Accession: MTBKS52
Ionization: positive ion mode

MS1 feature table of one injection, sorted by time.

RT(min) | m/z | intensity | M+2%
7.00 | 140.990 | 2.0e1 | -
7.00 | 139.023 | 1.6e1 | -
7.00 | 130.007 | 1.2e1 | -
7.00 | 102.085 | 7.1e0 | -
7.01 | 839.237 | 7.1e0 | -
7.03 | 128.958 | 5.2e1 | -
7.03 | 111.519 | 2.1e1 | -
7.03 | 115.965 | 1.0e1 | -
7.04 | 142.960 | 1.3e1 | -
7.04 | 112.519 | 8.6e0 | -
7.06 | 171.993 | 3.7e1 | -
7.08 | 172.990 | 1.8e1 | -
7.09 | 839.213 | 7.0e0 | -
7.10 | 140.957 | 9.7e0 | -
7.10 | 131.981 | 8.8e0 | -
7.10 | 114.965 | 7.2e0 | -
7.11 | 156.969 | 2.4e1 | -
7.12 | 234.959 | 1.0e1 | -
7.13 | 113.018 | 1.6e1 | -
7.13 | 260.891 | 8.1e0 | -
7.14 | 172.980 | 1.4e1 | -
7.15 | 112.016 | 8.1e1 | -
7.15 | 141.964 | 6.8e1 | -
7.15 | 241.892 | 1.8e1 | -
7.15 | 175.039 | 6.1e0 | -
7.17 | 143.964 | 2.3e1 | -
7.17 | 130.004 | 1.1e1 | -
7.18 | 112.516 | 1.3e1 | -
7.18 | 102.510 | 7.1e0 | -
7.19 | 111.522 | 2.7e1 | -
7.20 | 101.040 | 6.7e0 | -
7.20 | 203.057 | 3.0e0 | -
7.21 | 112.019 | 7.1e1 | -
7.21 | 154.983 | 2.2e1 | -
7.21 | 170.976 | 5.1e0 | -
7.22 | 139.014 | 1.3e1 | -
7.22 | 151.963 | 7.1e0 | -
7.23 | 171.999 | 3.9e1 | -
7.24 | 110.022 | 4.0e1 | -
7.25 | 143.041 | 9.1e0 | -
7.26 | 111.978 | 1.3e1 | -
7.26 | 126.964 | 7.8e0 | -
7.26 | 129.032 | 6.1e0 | -
7.26 | 100.510 | 3.3e1 | -
7.26 | 199.987 | 1.9e1 | -
7.26 | 119.051 | 5.9e0 | -
7.26 | 131.979 | 4.8e0 | -
7.28 | 157.995 | 1.8e1 | -
7.30 | 113.966 | 4.8e1 | -
7.30 | 130.009 | 1.3e1 | -
7.30 | 110.518 | 9.1e0 | -
7.30 | 112.967 | 9.1e0 | -
7.30 | 127.957 | 4.1e0 | -
7.31 | 110.016 | 4.5e1 | -
7.31 | 111.524 | 2.0e1 | -
7.31 | 176.970 | 6.1e0 | -
7.33 | 149.955 | 1.9e1 | -
7.36 | 110.020 | 4.4e1 | -
7.36 | 130.005 | 1.2e1 | -
7.36 | 129.960 | 5.1e0 | -
7.37 | 101.039 | 1.0e1 | -
7.37 | 141.005 | 9.3e0 | -
7.39 | 128.953 | 5.2e1 | -
7.39 | 223.991 | 1.1e1 | -
7.40 | 141.961 | 5.6e1 | -
7.42 | 145.963 | 6.1e0 | -
7.42 | 473.139 | 1.2e1 | -
7.42 | 165.063 | 5.1e0 | -
7.43 | 102.008 | 7.8e0 | -
7.44 | 113.017 | 1.3e1 | -
7.44 | 200.999 | 1.2e1 | -
7.46 | 113.969 | 4.7e1 | -
7.47 | 149.953 | 1.7e1 | -
7.47 | 100.011 | 6.1e0 | -
7.47 | 159.957 | 1.6e1 | -
7.47 | 140.988 | 8.1e0 | -
7.49 | 100.511 | 2.5e1 | -
7.50 | 102.510 | 6.1e0 | -
7.51 | 165.067 | 4.1e0 | -
7.52 | 111.525 | 2.4e1 | -
7.52 | 147.045 | 8.0e0 | -
7.52 | 185.103 | 4.1e0 | -
7.53 | 113.006 | 1.1e1 | -
7.55 | 100.524 | 9.1e0 | -
7.56 | 126.980 | 4.6e0 | -
7.58 | 201.011 | 1.7e1 | -
7.59 | 241.883 | 2.5e1 | -
7.59 | 131.982 | 8.1e0 | -
7.61 | 258.888 | 2.2e1 | -
7.61 | 153.983 | 7.8e0 | -
7.62 | 157.036 | 1.1e1 | -
7.63 | 113.965 | 5.0e1 | -
7.63 | 184.995 | 4.1e1 | -
7.63 | 171.994 | 3.6e1 | -
7.63 | 110.527 | 1.1e1 | -
7.64 | 141.959 | 6.0e1 | -
7.64 | 100.509 | 2.8e1 | -
7.64 | 284.906 | 6.1e0 | -
7.64 | 112.017 | 7.7e1 | -
7.64 | 159.971 | 2.5e1 | -
7.64 | 101.014 | 7.6e0 | -
7.65 | 139.026 | 1.4e1 | -
7.65 | 102.010 | 1.3e1 | -
7.68 | 112.974 | 1.1e1 | -
7.68 | 100.013 | 5.9e0 | -
7.68 | 221.039 | 5.1e0 | -
7.69 | 110.022 | 5.2e1 | -
7.69 | 241.893 | 2.7e1 | -
7.69 | 112.515 | 1.1e1 | -
7.70 | 227.127 | 2.2e1 | -
7.70 | 176.970 | 9.1e0 | -
7.71 | 259.906 | 4.1e0 | -
7.72 | 230.938 | 5.0e0 | -
7.74 | 141.968 | 6.7e1 | -
7.74 | 156.980 | 2.4e1 | -
7.75 | 258.872 | 1.2e1 | -
7.75 | 147.973 | 1.2e1 | -
7.76 | 112.959 | 1.0e1 | -
7.78 | 313.890 | 4.8e0 | -
7.79 | 147.053 | 8.1e0 | -
7.79 | 129.054 | 7.1e0 | -
7.81 | 128.956 | 4.8e1 | -
7.81 | 158.003 | 2.7e1 | -
7.81 | 101.070 | 6.9e0 | -
7.82 | 130.009 | 1.7e1 | -
7.82 | 125.957 | 4.1e0 | -
7.83 | 303.883 | 1.6e1 | -
7.84 | 144.982 | 9.0e0 | -
7.86 | 113.012 | 1.9e1 | -
7.86 | 141.001 | 1.3e1 | -
7.86 | 165.987 | 1.0e1 | -
7.86 | 126.964 | 9.1e0 | -
7.87 | 156.970 | 3.1e1 | -
7.88 | 286.924 | 5.1e0 | -
7.91 | 143.972 | 1.9e1 | -
7.91 | 145.948 | 1.9e1 | -
7.91 | 100.509 | 2.6e1 | -
7.91 | 506.288 | 6.1e0 | -
7.91 | 160.971 | 6.1e0 | -
7.91 | 114.960 | 5.1e0 | -
7.92 | 286.882 | 6.2e0 | -
7.94 | 301.239 | 2.1e1 | -
7.94 | 639.217 | 1.6e1 | -
7.94 | 275.880 | 1.1e1 | -
7.94 | 129.037 | 7.5e0 | -
7.94 | 304.874 | 6.1e0 | -
7.94 | 125.962 | 4.1e0 | -
7.95 | 141.960 | 5.8e1 | -
7.96 | 128.956 | 4.3e1 | -
7.97 | 513.261 | 4.1e0 | -
7.98 | 171.997 | 4.3e1 | -
7.98 | 102.090 | 5.1e0 | -
7.99 | 165.986 | 8.1e0 | -
7.99 | 157.024 | 7.1e0 | -
8.00 | 156.965 | 2.1e1 | -
8.00 | 147.968 | 1.3e1 | -
8.00 | 140.994 | 1.3e1 | -
8.00 | 157.047 | 8.8e0 | -
8.01 | 112.019 | 8.4e1 | -
8.01 | 130.006 | 1.5e1 | -
8.01 | 114.962 | 7.0e0 | -
8.02 | 153.012 | 5.1e0 | -
8.02 | 160.966 | 5.1e0 | -
8.03 | 112.964 | 1.0e1 | -
8.03 | 142.976 | 7.1e0 | -
8.04 | 113.015 | 1.6e1 | -
8.04 | 112.517 | 1.6e1 | -
8.04 | 125.983 | 4.3e0 | -
8.05 | 128.957 | 4.7e1 | -
8.05 | 111.523 | 2.7e1 | -
8.06 | 141.964 | 7.0e1 | -
8.06 | 102.097 | 6.1e0 | -
8.07 | 117.953 | 1.2e1 | -
8.07 | 102.505 | 5.9e0 | -
8.07 | 117.928 | 5.1e0 | -
8.08 | 139.984 | 1.7e1 | -
8.08 | 147.051 | 6.1e0 | -
8.09 | 184.987 | 4.0e1 | -
8.10 | 182.988 | 4.2e1 | -
8.10 | 187.956 | 1.4e1 | -
8.11 | 476.849 | 4.1e0 | -
8.12 | 111.517 | 2.7e1 | -
8.13 | 171.996 | 3.5e1 | -
8.13 | 101.042 | 7.3e0 | -
8.13 | 129.074 | 5.1e0 | -
8.15 | 115.966 | 1.5e1 | -
8.15 | 100.014 | 1.0e1 | -
8.16 | 141.962 | 6.2e1 | -
8.16 | 111.978 | 1.6e1 | -
8.16 | 185.991 | 9.1e0 | -
8.17 | 114.981 | 1.0e1 | -
8.18 | 110.020 | 5.1e1 | -
8.19 | 140.994 | 1.8e1 | -
8.19 | 139.988 | 1.7e1 | -
8.19 | 100.519 | 1.7e1 | -
8.20 | 115.972 | 1.1e1 | -
8.22 | 236.954 | 2.1e1 | -
8.22 | 569.161 | 5.1e0 | -
8.24 | 158.001 | 3.0e1 | -
8.24 | 156.971 | 2.8e1 | -
8.24 | 102.007 | 7.1e0 | -
8.24 | 243.919 | 5.1e0 | -
8.24 | 148.975 | 8.1e0 | -
8.25 | 113.966 | 4.8e1 | -
8.27 | 100.510 | 2.3e1 | -
8.28 | 112.957 | 1.2e1 | -
8.29 | 110.018 | 5.1e1 | -
8.30 | 250.180 | 2.3e1 | -
8.31 | 113.963 | 4.2e1 | -
8.31 | 139.029 | 1.5e1 | -
8.31 | 113.011 | 1.3e1 | -
8.31 | 147.970 | 9.5e0 | -
8.34 | 141.962 | 7.2e1 | -
8.35 | 109.520 | 5.1e0 | -
8.35 | 100.015 | 1.1e1 | -
8.35 | 114.968 | 6.1e0 | -
8.37 | 184.985 | 5.1e1 | -
8.37 | 146.984 | 7.1e0 | -
8.38 | 143.963 | 2.6e1 | -
8.40 | 102.030 | 1.6e1 | -
8.40 | 137.966 | 4.1e0 | -
8.41 | 169.979 | 2.6e1 | -
8.41 | 130.012 | 1.6e1 | -
8.42 | 144.984 | 8.1e0 | -
8.44 | 113.963 | 5.1e1 | -
8.44 | 241.889 | 3.2e1 | -
8.44 | 126.972 | 8.1e0 | -
8.44 | 148.977 | 7.1e0 | -
8.45 | 140.996 | 1.9e1 | -
8.46 | 114.976 | 1.3e1 | -
8.46 | 100.022 | 6.1e0 | -
8.46 | 181.991 | 4.1e0 | -
8.46 | 159.965 | 3.2e1 | -
8.46 | 149.946 | 1.9e1 | -
8.49 | 293.914 | 3.0e0 | -
8.50 | 169.981 | 2.1e1 | -
8.50 | 223.994 | 1.4e1 | -
8.52 | 110.021 | 5.4e1 | -
8.52 | 100.511 | 2.5e1 | -
8.53 | 130.001 | 9.3e0 | -
8.53 | 275.880 | 9.1e0 | -
8.54 | 115.964 | 1.5e1 | -
8.55 | 112.015 | 8.1e1 | -
8.55 | 139.987 | 2.1e1 | -
8.55 | 124.949 | 4.1e0 | -
8.56 | 391.311 | 5.7e0 | -
8.57 | 113.965 | 4.4e1 | -
8.57 | 101.046 | 1.0e1 | -
8.57 | 286.888 | 9.1e0 | -
8.58 | 160.981 | 5.1e0 | -
8.59 | 112.021 | 8.6e1 | -
8.59 | 112.524 | 1.6e1 | -
8.59 | 172.975 | 1.6e1 | -
8.59 | 129.040 | 1.4e1 | -
8.60 | 131.960 | 8.1e0 | -
8.62 | 143.960 | 2.5e1 | -
8.62 | 101.077 | 1.1e1 | -
8.62 | 125.957 | 3.0e0 | -
8.62 | 130.015 | 1.0e1 | -
8.63 | 199.990 | 2.5e1 | -
8.63 | 149.956 | 1.6e1 | -
8.64 | 153.979 | 1.7e1 | -
8.64 | 145.947 | 1.7e1 | -
8.64 | 139.026 | 1.6e1 | -
8.65 | 128.955 | 6.0e1 | -
8.65 | 119.054 | 9.1e0 | -
8.65 | 112.974 | 5.1e0 | -
8.66 | 140.944 | 5.2e0 | -
8.68 | 142.979 | 1.2e1 | -
8.68 | 265.108 | 4.3e1 | -
8.68 | 159.961 | 3.1e1 | -
8.69 | 154.997 | 3.1e1 | -
8.70 | 147.991 | 6.1e0 | -
8.71 | 184.988 | 5.8e1 | -
8.72 | 275.896 | 1.1e1 | -
8.72 | 101.005 | 6.1e0 | -
8.73 | 146.989 | 6.1e0 | -
8.73 | 111.522 | 2.8e1 | -
8.73 | 114.023 | 5.1e0 | -
8.74 | 126.967 | 1.5e1 | -
8.74 | 142.994 | 1.3e1 | -
8.74 | 139.021 | 1.2e1 | -
8.74 | 131.977 | 1.2e1 | -
8.75 | 110.519 | 8.6e0 | -
8.75 | 210.944 | 5.1e0 | -
8.76 | 187.967 | 1.7e1 | -
8.76 | 130.009 | 9.2e0 | -
8.77 | 102.030 | 1.3e1 | -
8.78 | 128.968 | 2.8e1 | -
8.79 | 100.510 | 2.4e1 | -
8.79 | 125.966 | 8.1e0 | -
8.80 | 111.517 | 1.7e1 | -
8.80 | 140.001 | 1.3e1 | -
8.80 | 161.973 | 4.1e0 | -
8.81 | 241.890 | 4.2e1 | -
8.81 | 208.941 | 1.2e1 | -
8.83 | 147.971 | 1.4e1 | -
8.84 | 185.978 | 6.5e0 | -
8.84 | 113.967 | 5.2e1 | -
8.84 | 156.975 | 3.6e1 | -
8.85 | 112.977 | 8.2e0 | -
8.85 | 129.035 | 6.1e0 | -
8.85 | 127.971 | 3.0e0 | -
8.86 | 159.967 | 2.9e1 | -
8.86 | 130.003 | 1.3e1 | -
8.86 | 157.046 | 7.1e0 | -
8.87 | 102.508 | 4.1e0 | -
8.88 | 171.989 | 2.9e1 | -
8.88 | 117.946 | 8.8e0 | -
8.88 | 102.092 | 6.1e0 | -
8.89 | 182.979 | 4.3e1 | -
8.89 | 100.007 | 7.1e0 | -
8.90 | 154.989 | 2.6e1 | -
8.90 | 114.985 | 1.0e1 | -
8.90 | 110.019 | 5.9e1 | -
8.92 | 141.964 | 8.1e1 | -
8.92 | 111.984 | 1.8e1 | -
8.92 | 100.012 | 8.1e0 | -
8.93 | 171.994 | 2.9e1 | -
8.94 | 145.960 | 1.8e1 | -
8.95 | 151.948 | 4.1e0 | -
8.95 | 114.968 | 1.2e1 | -
8.97 | 147.968 | 1.0e1 | -
8.97 | 142.956 | 9.1e0 | -
8.98 | 140.964 | 1.3e1 | -
8.98 | 160.993 | 5.1e0 | -
8.99 | 100.509 | 2.9e1 | -
8.99 | 158.009 | 2.7e1 | -
8.99 | 236.926 | 1.1e1 | -
9.01 | 199.990 | 2.2e1 | -
9.02 | 111.523 | 3.3e1 | -
9.02 | 142.988 | 6.1e0 | -
9.04 | 102.037 | 9.1e0 | -
9.04 | 826.272 | 7.1e0 | -
9.05 | 121.067 | 5.0e1 | -
9.06 | 100.507 | 2.3e1 | -
9.06 | 221.040 | 2.0e1 | -
9.06 | 411.158 | 1.7e1 | -
9.06 | 119.056 | 1.0e1 | -
9.06 | 288.272 | 9.1e0 | -
9.07 | 105.073 | 4.1e1 | -
9.08 | 467.232 | 6.6e1 | -
9.08 | 172.003 | 3.1e1 | -
9.08 | 455.217 | 1.5e1 | -
9.09 | 419.235 | 6.9e1 | -
9.09 | 486.105 | 6.5e1 | -
9.09 | 474.230 | 2.8e1 | -
9.09 | 433.233 | 2.7e1 | -
9.09 | 199.994 | 1.7e1 | -
9.10 | 113.021 | 1.6e1 | -
9.10 | 141.000 | 1.4e1 | -
9.10 | 200.992 | 1.4e1 | -
9.10 | 101.039 | 8.1e0 | -
9.11 | 128.952 | 4.3e1 | -
9.11 | 111.520 | 2.8e1 | -
9.12 | 796.337 | 2.1e1 | -
9.12 | 224.005 | 1.7e1 | -
9.12 | 141.003 | 1.7e1 | -
9.12 | 110.523 | 1.2e1 | -
9.13 | 102.006 | 7.1e0 | -
9.15 | 487.106 | 2.8e1 | -
9.15 | 143.966 | 2.2e1 | -
9.15 | 221.046 | 1.9e1 | -
9.15 | 129.032 | 7.2e0 | -
9.15 | 100.022 | 6.5e0 | -
9.16 | 171.996 | 3.1e1 | -
9.17 | 139.989 | 2.3e1 | -
9.17 | 153.978 | 1.7e1 | -
9.21 | 157.026 | 7.1e0 | -
9.22 | 141.959 | 5.8e1 | -
9.22 | 140.978 | 1.4e1 | -
9.22 | 102.030 | 1.2e1 | -
9.23 | 184.991 | 4.8e1 | -
9.23 | 128.953 | 4.6e1 | -
9.23 | 160.983 | 5.4e0 | -
9.23 | 154.989 | 3.2e1 | -
9.23 | 286.870 | 5.1e0 | -
9.24 | 110.020 | 6.3e1 | -
9.25 | 139.989 | 2.3e1 | -
9.25 | 102.095 | 1.1e1 | -
9.26 | 158.015 | 2.2e1 | -
9.28 | 154.996 | 3.2e1 | -
9.28 | 223.982 | 1.1e1 | -
9.28 | 100.017 | 9.1e0 | -
9.28 | 100.511 | 3.0e1 | -
9.28 | 257.893 | 5.8e0 | -
9.29 | 156.963 | 2.1e1 | -
9.30 | 184.986 | 6.0e1 | -
9.31 | 172.982 | 2.5e1 | -
9.31 | 111.977 | 1.3e1 | -
9.31 | 103.510 | 6.1e0 | -
9.33 | 130.026 | 1.2e1 | -
9.34 | 141.964 | 8.4e1 | -
9.34 | 158.006 | 2.9e1 | -
9.34 | 112.958 | 8.8e0 | -
9.34 | 113.013 | 1.4e1 | -
9.35 | 111.522 | 3.1e1 | -
9.36 | 113.966 | 4.6e1 | -
9.36 | 102.088 | 4.2e0 | -
9.37 | 154.991 | 3.3e1 | -
